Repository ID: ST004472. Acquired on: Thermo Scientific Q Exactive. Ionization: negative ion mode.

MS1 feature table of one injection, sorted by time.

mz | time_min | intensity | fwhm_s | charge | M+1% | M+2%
737.064 | 14.39 | 2.9e5 | 9 | - | - | -
462.853 | 14.39 | 2.8e5 | 11 | - | - | -
295.004 | 14.39 | 2.6e5 | 9 | - | - | -
655.063 | 14.39 | 2.5e5 | 8 | - | - | -
566.839 | 14.39 | 2.5e5 | 8 | - | - | -
260.840 | 14.39 | 2.4e5 | 13 | - | - | -
365.183 | 14.39 | 1.8e5 | 13 | - | - | -
532.517 | 14.39 | 1.6e5 | 8 | - | - | -
569.926 | 14.42 | 7.0e5 | 9 | - | - | -
591.950 | 14.42 | 6.4e5 | 13 | 2 | 40 | -
812.931 | 14.42 | 6.4e5 | 21 | - | - | -
730.927 | 14.42 | 5.9e5 | 18 | - | - | -
602.484 | 14.42 | 5.2e5 | 9 | - | - | -
304.939 | 14.42 | 4.6e5 | 17 | - | - | -
645.474 | 14.42 | 4.5e5 | 20 | - | - | -
626.860 | 14.42 | 4.5e5 | 8 | - | - | -
651.930 | 14.42 | 4.4e5 | 11 | - | - | -
790.950 | 14.42 | 4.3e5 | 11 | - | - | -
681.940 | 14.42 | 4.2e5 | 7 | - | - | -
521.969 | 14.42 | 4.0e5 | 15 | - | - | -
714.457 | 14.42 | 3.8e5 | 7 | - | - | -
817.942 | 14.42 | 3.5e5 | 12 | - | - | -
629.949 | 14.42 | 3.4e5 | 12 | - | - | -
499.457 | 14.42 | 3.4e5 | 15 | - | - | -
80.963 | 14.42 | 3.3e5 | 9 | - | - | -
621.919 | 14.42 | 3.3e5 | 9 | - | - | -
735.939 | 14.42 | 3.2e5 | 9 | - | - | -
427.445 | 14.42 | 3.2e5 | 8 | - | - | -
938.895 | 14.42 | 3.1e5 | 8 | - | - | -
768.883 | 14.42 | 3.0e5 | 13 | - | - | -
744.963 | 14.42 | 2.9e5 | 8 | - | - | -
203.033 | 14.42 | 2.7e5 | 19 | - | - | -
488.984 | 14.42 | 2.5e5 | 21 | - | - | -
648.842 | 14.42 | 1.7e5 | 12 | - | - | -
722.941 | 14.42 | 1.6e5 | 16 | - | - | -
306.196 | 14.42 | 1.5e5 | 19 | - | - | -
520.983 | 14.42 | 1.5e5 | 9 | - | - | -
582.896 | 14.42 | 1.3e5 | 9 | - | - | -
673.952 | 14.44 | 7.5e5 | 15 | 2 | 49 | -
386.942 | 14.44 | 7.4e5 | 15 | - | - | -
424.982 | 14.44 | 6.6e5 | 13 | - | - | -
662.962 | 14.44 | 6.5e5 | 15 | - | - | -
774.893 | 14.44 | 6.2e5 | 20 | - | - | -
468.698 | 14.44 | 6.1e5 | 16 | - | - | -
561.483 | 14.44 | 5.6e5 | 12 | - | - | -
457.955 | 14.44 | 5.3e5 | 7 | - | - | -
98.974 | 14.44 | 5.2e5 | 13 | - | - | -
856.978 | 14.44 | 5.0e5 | 20 | - | - | -
856.895 | 14.44 | 4.9e5 | 13 | - | - | -
604.474 | 14.44 | 4.3e5 | 17 | - | - | -
487.923 | 14.44 | 4.1e5 | 11 | - | - | -
622.462 | 14.44 | 4.0e5 | 9 | - | - | -
540.459 | 14.44 | 4.0e5 | 15 | - | - | -
836.948 | 14.44 | 4.0e5 | 8 | - | - | -
179.047 | 14.44 | 3.8e5 | 12 | - | - | -
670.949 | 14.44 | 2.9e5 | 11 | - | - | -
633.453 | 14.44 | 2.9e5 | 13 | - | - | -
722.984 | 14.44 | 2.2e5 | 19 | - | - | -
463.941 | 14.44 | 1.5e5 | 9 | - | - | -
798.001 | 14.44 | 1.4e5 | 16 | - | - | -
280.978 | 14.46 | 8.7e5 | 55 | - | - | -
82.003 | 14.46 | 5.8e5 | 8 | - | - | -
837.959 | 14.46 | 4.8e5 | 16 | - | - | -
643.485 | 14.46 | 4.3e5 | 12 | - | - | -
178.895 | 14.46 | 3.9e5 | 17 | - | - | -
509.947 | 14.46 | 3.7e5 | 16 | - | - | -
282.807 | 14.46 | 3.2e5 | 15 | - | - | -
779.959 | 14.46 | 3.1e5 | 11 | - | - | -
364.738 | 14.46 | 3.0e5 | 13 | - | - | -
738.962 | 14.46 | 2.5e5 | 9 | - | - | -
265.074 | 14.46 | 1.5e5 | 12 | - | - | -
592.027 | 14.46 | 1.3e5 | 11 | - | - | -
209.004 | 14.48 | 9.1e5 | 66 | - | - | -
808.979 | 14.48 | 7.1e5 | 15 | - | - | -
834.913 | 14.48 | 5.7e5 | 13 | - | - | -
448.968 | 14.48 | 5.5e5 | 17 | - | - | -
444.984 | 14.48 | 5.5e5 | 43 | - | - | -
735.006 | 14.48 | 4.4e5 | 5 | - | - | -
734.962 | 14.48 | 4.4e5 | 13 | - | - | -
703.964 | 14.48 | 3.7e5 | 16 | 2 | 62 | -
918.948 | 14.48 | 3.2e5 | 19 | 1 | 75 | -
623.968 | 14.48 | 3.0e5 | 12 | - | - | -
746.985 | 14.48 | 2.9e5 | 8 | - | - | -
551.437 | 14.48 | 2.1e5 | 9 | - | - | -
468.705 | 14.51 | 8.2e5 | 16 | - | - | -
714.998 | 14.51 | 7.7e5 | 7 | - | - | -
715.958 | 14.51 | 7.3e5 | 23 | - | - | -
849.981 | 14.51 | 6.4e5 | 32 | 2 | 70 | -
633.955 | 14.51 | 4.4e5 | 20 | - | - | -
754.945 | 14.51 | 4.3e5 | 13 | - | - | -
814.016 | 14.51 | 3.7e5 | 23 | - | - | -
526.925 | 14.51 | 3.7e5 | 5 | - | - | -
976.937 | 14.51 | 3.5e5 | 7 | - | - | -
529.986 | 14.51 | 3.5e5 | 13 | - | - | -
532.982 | 14.51 | 3.4e5 | 7 | - | - | -
763.985 | 14.51 | 3.0e5 | 12 | - | - | -
862.504 | 14.51 | 2.8e5 | 8 | - | - | -
469.949 | 14.51 | 1.4e5 | 9 | - | - | -
916.914 | 14.51 | 1.2e5 | 11 | - | - | -
121.014 | 14.53 | 2.9e5 | 17 | - | - | -
687.019 | 14.53 | 2.6e5 | 9 | - | - | -
694.004 | 14.53 | 2.6e5 | 16 | - | - | -
902.963 | 14.53 | 2.3e5 | 8 | - | - | -
690.991 | 14.53 | 1.2e5 | 8 | - | - | -
767.978 | 14.55 | 9.2e5 | 42 | - | - | -
895.017 | 14.55 | 8.3e5 | 28 | - | - | -
755.956 | 14.55 | 6.0e5 | 16 | - | - | -
141.066 | 14.55 | 5.4e5 | 19 | - | - | -
977.019 | 14.55 | 5.1e5 | 7 | - | - | -
890.981 | 14.55 | 5.0e5 | 16 | - | - | -
820.962 | 14.55 | 4.1e5 | 15 | - | - | -
846.030 | 14.55 | 3.7e5 | 7 | - | - | -
127.076 | 14.55 | 3.4e5 | 13 | - | - | -
592.493 | 14.55 | 3.2e5 | 11 | - | - | -
709.979 | 14.55 | 3.2e5 | 8 | - | - | -
861.963 | 14.55 | 2.9e5 | 21 | - | - | -
318.068 | 14.55 | 2.9e5 | 22 | - | - | -
140.910 | 14.55 | 1.7e5 | 33 | - | - | -
851.025 | 14.55 | 1.5e5 | 7 | - | - | -
551.451 | 14.57 | 5.9e5 | 19 | - | - | -
469.360 | 14.59 | 8.7e5 | 35 | - | - | -
715.497 | 14.59 | 6.6e5 | 8 | - | - | -
82.003 | 14.59 | 6.5e5 | 5 | - | - | -
616.496 | 14.59 | 5.3e5 | 5 | - | - | -
817.009 | 14.59 | 3.3e5 | 33 | - | - | -
471.008 | 14.59 | 2.0e5 | 13 | - | - | -
122.985 | 14.61 | 7.5e5 | 9 | - | - | -
444.041 | 14.61 | 4.4e5 | 9 | - | - | -
727.979 | 14.61 | 3.1e5 | 13 | - | - | -
286.991 | 14.61 | 3.0e5 | 11 | - | - | -
858.009 | 14.61 | 3.0e5 | 11 | - | - | -
734.014 | 14.61 | 3.0e5 | 7 | - | - | -
823.008 | 14.61 | 2.8e5 | 13 | - | - | -
548.025 | 14.61 | 1.7e5 | 9 | - | - | -
837.999 | 14.64 | 9.1e5 | 37 | - | - | -
468.710 | 14.64 | 7.4e5 | 11 | - | - | -
920.085 | 14.64 | 6.7e5 | 9 | - | - | -
570.092 | 14.64 | 6.1e5 | 9 | - | - | -
411.990 | 14.64 | 4.1e5 | 15 | - | - | -
488.088 | 14.64 | 3.6e5 | 7 | - | - | -
204.988 | 14.64 | 3.3e5 | 5 | - | - | -
768.479 | 14.66 | 4.4e5 | 7 | - | - | -
633.552 | 14.66 | 2.5e5 | 11 | - | - | -
576.998 | 14.66 | 1.6e5 | 12 | - | - | -
674.496 | 14.68 | 4.6e5 | 11 | - | - | -
918.980 | 14.68 | 3.3e5 | 17 | - | - | -
226.027 | 14.68 | 1.5e5 | 16 | - | - | -
756.498 | 14.73 | 6.0e5 | 23 | - | - | -
785.015 | 14.73 | 4.1e5 | 14 | - | - | -
278.986 | 14.73 | 1.5e5 | 9 | - | - | -
809.482 | 14.75 | 4.3e5 | 16 | - | - | -
255.233 | 14.75 | 1.6e5 | 24 | - | - | -
633.494 | 14.77 | 3.7e5 | 15 | - | - | -
632.527 | 14.77 | 3.4e5 | 14 | - | - | -
550.619 | 14.80 | 5.4e5 | 24 | - | - | -
698.999 | 14.80 | 3.2e5 | 7 | - | - | -
776.007 | 14.80 | 2.7e5 | 34 | - | - | -
305.854 | 14.80 | 1.8e5 | 17 | - | - | -
472.036 | 14.82 | 7.3e5 | 41 | - | - | -
533.991 | 14.82 | 5.7e5 | 15 | - | - | -
575.494 | 14.82 | 4.1e5 | 8 | - | - | -
902.960 | 14.82 | 3.6e5 | 13 | - | - | -
891.484 | 14.82 | 1.9e5 | 13 | - | - | -
388.273 | 14.82 | 1.7e5 | 22 | - | - | -
97.346 | 14.82 | 1.5e5 | 18 | - | - | -
141.074 | 14.84 | 5.3e5 | 17 | - | - | -
887.029 | 14.84 | 4.3e5 | 7 | - | - | -
387.785 | 14.84 | 1.7e5 | 40 | - | - | -
551.492 | 14.84 | 1.3e5 | 9 | - | - | -
879.002 | 14.86 | 7.0e5 | 40 | - | - | -
931.981 | 14.86 | 4.9e5 | 16 | - | - | -
143.107 | 14.86 | 4.4e5 | 15 | - | - | -
455.013 | 14.88 | 9.1e5 | 46 | - | - | -
920.000 | 14.88 | 7.2e5 | 13 | 2 | 68 | -
592.493 | 14.88 | 4.1e5 | 16 | - | - | -
305.857 | 14.88 | 1.9e5 | 41 | - | - | -
645.517 | 14.91 | 9.4e5 | 21 | - | - | -
785.014 | 14.91 | 6.6e5 | 11 | - | - | -
550.627 | 14.91 | 6.2e5 | 14 | - | - | -
308.031 | 14.91 | 5.9e5 | 55 | - | - | -
741.004 | 14.91 | 5.3e5 | 14 | - | - | -
797.501 | 14.91 | 5.1e5 | 22 | - | - | -
604.474 | 14.91 | 4.9e5 | 7 | - | - | -
867.518 | 14.91 | 4.1e5 | 5 | - | - | -
750.978 | 14.91 | 3.3e5 | 7 | - | - | -
715.653 | 14.91 | 2.8e5 | 12 | - | - | -
563.012 | 14.91 | 1.8e5 | 29 | - | - | -
961.964 | 14.91 | 1.4e5 | 12 | - | - | -
537.016 | 14.93 | 7.1e5 | 30 | - | - | -
550.611 | 14.93 | 6.6e5 | 13 | - | - | -
826.015 | 14.93 | 5.9e5 | 9 | - | - | -
674.538 | 14.93 | 5.1e5 | 11 | - | - | -
604.515 | 14.93 | 4.6e5 | 16 | - | - | -
838.501 | 14.93 | 4.3e5 | 22 | - | - | -
632.517 | 14.93 | 4.1e5 | 13 | - | - | -
821.503 | 14.93 | 3.8e5 | 11 | - | - | -
690.993 | 14.93 | 3.1e5 | 22 | - | - | -
987.009 | 14.93 | 2.8e5 | 8 | - | - | -
605.015 | 14.93 | 1.6e5 | 8 | - | - | -
469.346 | 14.95 | 9.4e5 | 21 | - | - | -
744.012 | 14.95 | 7.0e5 | 15 | - | - | -
921.004 | 14.95 | 3.6e5 | 4 | - | - | -
282.975 | 14.95 | 3.1e5 | 9 | - | - | -
138.020 | 14.95 | 2.6e5 | 23 | - | - | -
196.994 | 14.97 | 2.8e5 | 17 | - | - | -
149.055 | 14.97 | 1.7e5 | 12 | - | - | -
757.542 | 14.97 | 1.6e5 | 7 | - | - | -
662.009 | 15.00 | 6.4e5 | 16 | - | - | -
374.004 | 15.00 | 2.9e5 | 7 | - | - | -
292.003 | 15.00 | 2.9e5 | 15 | - | - | -
780.501 | 15.02 | 5.8e5 | 6 | - | - | -
944.006 | 15.02 | 5.4e5 | 6 | - | - | -
739.500 | 15.02 | 5.4e5 | 10 | - | - | -
703.011 | 15.02 | 5.0e5 | 6 | - | - | -
905.011 | 15.02 | 4.0e5 | 17 | - | - | -
715.957 | 15.02 | 3.7e5 | 7 | - | - | -
532.982 | 15.02 | 1.5e5 | 10 | - | - | -
769.022 | 15.02 | 7.4e5 | 6 | - | - | -
810.023 | 15.02 | 7.2e5 | 20 | - | - | -
714.425 | 15.02 | 1.6e5 | 28 | - | - | -
180.037 | 15.02 | 1.6e5 | 13 | - | - | -
226.027 | 15.02 | 1.5e5 | 2 | - | - | -
862.002 | 15.03 | 8.7e5 | 22 | - | - | -
879.502 | 15.03 | 4.1e5 | 9 | - | - | -
851.025 | 15.03 | 6.5e5 | 9 | - | - | -
614.986 | 15.03 | 4.2e5 | 12 | - | - | -
823.008 | 15.03 | 3.7e5 | 7 | - | - | -
650.011 | 15.03 | 3.4e5 | 3 | - | - | -
986.009 | 15.04 | 7.4e5 | 24 | - | - | -
551.442 | 15.04 | 7.2e5 | 14 | - | - | -
756.499 | 15.04 | 7.1e5 | 4 | - | - | -
698.499 | 15.04 | 5.9e5 | 28 | - | - | -
82.003 | 15.04 | 5.7e5 | 14 | - | - | -
687.020 | 15.04 | 4.7e5 | 19 | - | - | -
880.547 | 15.04 | 3.5e5 | 13 | - | - | -
800.049 | 15.04 | 3.4e5 | 2 | - | - | -
715.648 | 15.04 | 3.3e5 | 2 | - | - | -
882.049 | 15.04 | 1.6e5 | 6 | - | - | -
839.045 | 15.04 | 8.3e5 | 16 | - | - | -
728.022 | 15.04 | 5.9e5 | 2 | - | - | -
933.027 | 15.04 | 4.6e5 | 2 | - | - | -
701.022 | 15.04 | 3.9e5 | 19 | - | - | -
985.508 | 15.04 | 1.8e5 | 12 | - | - | -
616.997 | 15.04 | 1.3e5 | 3 | - | - | -
703.511 | 15.05 | 3.5e5 | 6 | - | - | -
255.233 | 15.05 | 1.9e5 | 2 | - | - | -
305.856 | 15.05 | 1.7e5 | 3 | - | - | -
657.497 | 15.05 | 5.1e5 | 5 | - | - | -
646.018 | 15.05 | 4.3e5 | 19 | - | - | -
121.014 | 15.05 | 3.0e5 | 2 | - | - | -
144.024 | 15.06 | 4.0e5 | 7 | - | - | -
144.024 | 15.06 | 4.9e5 | 6 | - | - | -
115.076 | 15.06 | 4.4e5 | 4 | - | - | -
699.001 | 15.06 | 3.4e5 | 2 | - | - | -
715.659 | 15.06 | 1.3e5 | 1 | - | - | -
125.993 | 15.06 | 1.1e5 | 2 | - | - | -
82.003 | 15.07 | 6.8e5 | 3 | - | - | -
554.040 | 15.07 | 6.5e5 | 23 | - | - | -
608.989 | 15.07 | 3.3e5 | 2 | - | - | -
908.018 | 15.08 | 4.9e5 | 4 | - | - | -
944.507 | 15.08 | 3.6e5 | 3 | - | - | -
563.012 | 15.08 | 2.7e5 | 3 | - | - | -
577.548 | 15.08 | 1.6e5 | 7 | - | - | -
867.016 | 15.08 | 6.5e5 | 4 | - | - | -
757.043 | 15.09 | 7.2e5 | 2 | - | - | -
703.011 | 15.09 | 6.7e5 | 3 | - | - | -
785.013 | 15.09 | 6.4e5 | 5 | 2 | 62 | -
662.009 | 15.09 | 5.8e5 | 8 | - | - | -
509.988 | 15.09 | 5.1e5 | 2 | - | - | -
526.987 | 15.09 | 4.9e5 | 2 | - | - | -
551.491 | 15.09 | 1.3e5 | 2 | - | - | -
973.527 | 15.09 | 7.2e5 | 21 | - | - | -
744.514 | 15.09 | 4.8e5 | 2 | - | - | -
691.186 | 15.09 | 3.1e5 | 21 | - | - | -
388.273 | 15.09 | 1.8e5 | 2 | - | - | -
690.993 | 15.10 | 1.7e5 | 2 | - | - | -
755.962 | 15.10 | 1.2e5 | 2 | - | - | -
778.991 | 15.11 | 3.4e5 | 2 | - | - | -
621.007 | 15.11 | 3.1e5 | 3 | - | - | -
809.484 | 15.11 | 3.0e5 | 5 | - | - | -
209.999 | 15.11 | 3.0e5 | 3 | - | - | -
839.004 | 15.11 | 1.6e5 | 3 | - | - | -
744.012 | 15.11 | 6.5e5 | 10 | - | - | -
718.045 | 15.11 | 5.4e5 | 7 | - | - | -
961.503 | 15.11 | 4.3e5 | 1 | - | - | -
897.498 | 15.11 | 4.2e5 | 38 | - | - | -
726.979 | 15.11 | 3.7e5 | 2 | - | - | -
887.030 | 15.11 | 3.6e5 | 2 | - | - | -
805.028 | 15.11 | 3.4e5 | 5 | - | - | -
255.233 | 15.11 | 3.3e5 | 2 | - | - | -
890.981 | 15.12 | 5.7e5 | 2 | - | - | -
551.436 | 15.12 | 4.6e5 | 2 | - | - | -
632.522 | 15.12 | 4.4e5 | 2 | - | - | -
633.494 | 15.12 | 2.8e5 | 2 | - | - | -
715.639 | 15.12 | 1.7e5 | 2 | - | - | -
85.595 | 15.12 | 1.3e5 | 7 | - | - | -
374.005 | 15.12 | 3.6e5 | 1 | - | - | -
261.979 | 15.12 | 3.4e5 | 1 | - | - | -
305.855 | 15.13 | 2.9e5 | 3 | - | - | -
101.024 | 15.13 | 1.4e5 | 2 | - | - | -
130.087 | 15.13 | 8.5e5 | 3 | - | - | -
974.029 | 15.13 | 3.5e5 | 2 | - | - | -
949.019 | 15.13 | 3.3e5 | 2 | - | - | -
201.020 | 15.13 | 3.1e5 | 4 | - | - | -
977.020 | 15.13 | 2.8e5 | 6 | - | - | -
619.019 | 15.14 | 5.1e5 | 35 | - | - | -
862.505 | 15.14 | 4.2e5 | 4 | - | - | -
754.973 | 15.14 | 3.9e5 | 6 | - | - | -
826.516 | 15.14 | 3.3e5 | 5 | - | - | -
895.016 | 15.14 | 6.7e5 | 4 | - | - | -
726.977 | 15.14 | 5.0e5 | 6 | - | - | -
633.537 | 15.14 | 3.6e5 | 2 | - | - | -
282.975 | 15.14 | 2.0e5 | 3 | - | - | -
554.012 | 15.14 | 1.3e5 | 6 | - | - | -
142.074 | 15.15 | 6.2e5 | 47 | - | - | -
650.012 | 15.15 | 5.2e5 | 4 | - | - | -
732.014 | 15.15 | 3.7e5 | 5 | - | - | -
908.518 | 15.15 | 2.5e5 | 3 | - | - | -
141.057 | 15.15 | 1.5e5 | 2 | - | - | -
388.274 | 15.15 | 1.5e5 | 4 | - | - | -
389.290 | 15.15 | 8.3e5 | 32 | - | - | -
568.009 | 15.15 | 6.7e5 | 6 | - | - | -
903.506 | 15.15 | 5.2e5 | 1 | - | - | -
846.029 | 15.15 | 4.9e5 | 2 | - | - | -
744.514 | 15.15 | 4.4e5 | 2 | - | - | -
928.030 | 15.15 | 4.1e5 | 2 | - | - | -
735.005 | 15.15 | 3.7e5 | 1 | - | - | -
563.012 | 15.15 | 3.4e5 | 2 | - | - | -
632.533 | 15.15 | 2.3e5 | 3 | - | - | -
905.010 | 15.15 | 1.5e5 | 4 | - | - | -
124.001 | 15.16 | 5.8e5 | 69 | - | - | -
487.001 | 15.16 | 4.2e5 | 2 | - | - | -
780.501 | 15.16 | 5.5e5 | 4 | - | - | -
616.496 | 15.16 | 5.2e5 | 9 | - | - | -
791.980 | 15.16 | 5.1e5 | 3 | - | - | -
347.020 | 15.16 | 4.2e5 | 2 | - | - | -
550.624 | 15.16 | 4.0e5 | 3 | - | - | -
590.966 | 15.16 | 3.9e5 | 6 | - | - | -
659.000 | 15.16 | 3.7e5 | 4 | - | - | -
776.007 | 15.16 | 3.1e5 | 2 | - | - | -
858.010 | 15.16 | 3.1e5 | 3 | - | - | -
651.010 | 15.16 | 2.8e5 | 5 | - | - | -
673.028 | 15.16 | 2.7e5 | 11 | - | - | -
306.198 | 15.16 | 2.6e5 | 3 | - | - | -
715.957 | 15.16 | 2.6e5 | 4 | - | - | -
562.971 | 15.17 | 4.6e5 | 2 | - | - | -
727.479 | 15.17 | 2.9e5 | 3 | - | - | -
899.010 | 15.17 | 2.8e5 | 3 | - | - | -
693.975 | 15.17 | 2.5e5 | 5 | - | - | -
828.990 | 15.17 | 2.5e5 | 3 | - | - | -
387.787 | 15.17 | 1.3e5 | 1 | - | - | -
305.856 | 15.17 | 1.9e5 | 3 | - | - | -
471.008 | 15.17 | 1.2e5 | 7 | - | - | -
322.000 | 15.18 | 4.1e5 | 3 | - | - | -
313.104 | 15.18 | 4.0e5 | 4 | - | - | -
918.978 | 15.18 | 3.5e5 | 2 | - | - | -
817.008 | 15.18 | 3.2e5 | 3 | - | - | -
569.005 | 15.18 | 2.8e5 | 6 | - | - | -
97.026 | 15.18 | 2.6e5 | 1 | - | - | -
878.999 | 15.18 | 2.4e5 | 1 | - | - | -
860.994 | 15.18 | 2.3e5 | 3 | - | - | -
850.484 | 15.18 | 2.3e5 | 3 | - | - | -
504.995 | 15.18 | 2.2e5 | 8 | - | - | -
657.498 | 15.18 | 6.8e5 | 2 | - | - | -
486.006 | 15.18 | 5.2e5 | 6 | - | - | -
635.014 | 15.18 | 4.6e5 | 49 | 1 | 30 | -
778.991 | 15.18 | 4.2e5 | 5 | - | - | -
926.964 | 15.18 | 4.0e5 | 5 | - | - | -
82.003 | 15.18 | 3.8e5 | 2 | - | - | -
686.479 | 15.18 | 3.8e5 | 1 | - | - | -
627.975 | 15.18 | 3.5e5 | 3 | - | - | -
836.976 | 15.18 | 3.1e5 | 2 | - | - | -
576.998 | 15.18 | 2.8e5 | 2 | - | - | -
699.000 | 15.18 | 2.8e5 | 3 | - | - | -
787.987 | 15.18 | 2.4e5 | 3 | - | - | -
856.976 | 15.18 | 2.4e5 | 8 | - | - | -
735.005 | 15.18 | 1.2e5 | 2 | - | - | -
510.024 | 15.19 | 6.6e5 | 7 | - | - | -
696.989 | 15.19 | 5.8e5 | 5 | - | - | -
672.969 | 15.19 | 4.5e5 | 5 | - | - | -
101.061 | 15.19 | 4.5e5 | 21 | - | - | -
551.442 | 15.19 | 3.1e5 | 1 | - | - | -
553.987 | 15.19 | 2.6e5 | 3 | - | - | -
832.982 | 15.19 | 2.4e5 | 3 | - | - | -
594.989 | 15.19 | 2.4e5 | 6 | - | - | -
322.995 | 15.19 | 2.3e5 | 7 | - | - | -
914.986 | 15.19 | 2.1e5 | 3 | - | - | -
390.294 | 15.19 | 2.1e5 | 4 | - | - | -
412.992 | 15.19 | 1.3e5 | 4 | - | - | -
668.977 | 15.19 | 3.2e5 | 3 | - | - | -
575.494 | 15.19 | 3.1e5 | 3 | - | - | -
149.055 | 15.19 | 3.1e5 | 36 | - | - | -
797.960 | 15.19 | 1.8e5 | 4 | - | - | -
632.952 | 15.20 | 8.2e5 | 7 | - | - | -
386.788 | 15.20 | 7.6e5 | 4 | - | - | -
442.992 | 15.20 | 4.2e5 | 5 | - | - | -
533.991 | 15.20 | 6.0e5 | 6 | 2 | 43 | -
360.989 | 15.20 | 5.4e5 | 12 | - | - | -
750.979 | 15.20 | 2.4e5 | 2 | - | - | -
121.014 | 15.21 | 4.2e5 | 2 | - | - | -
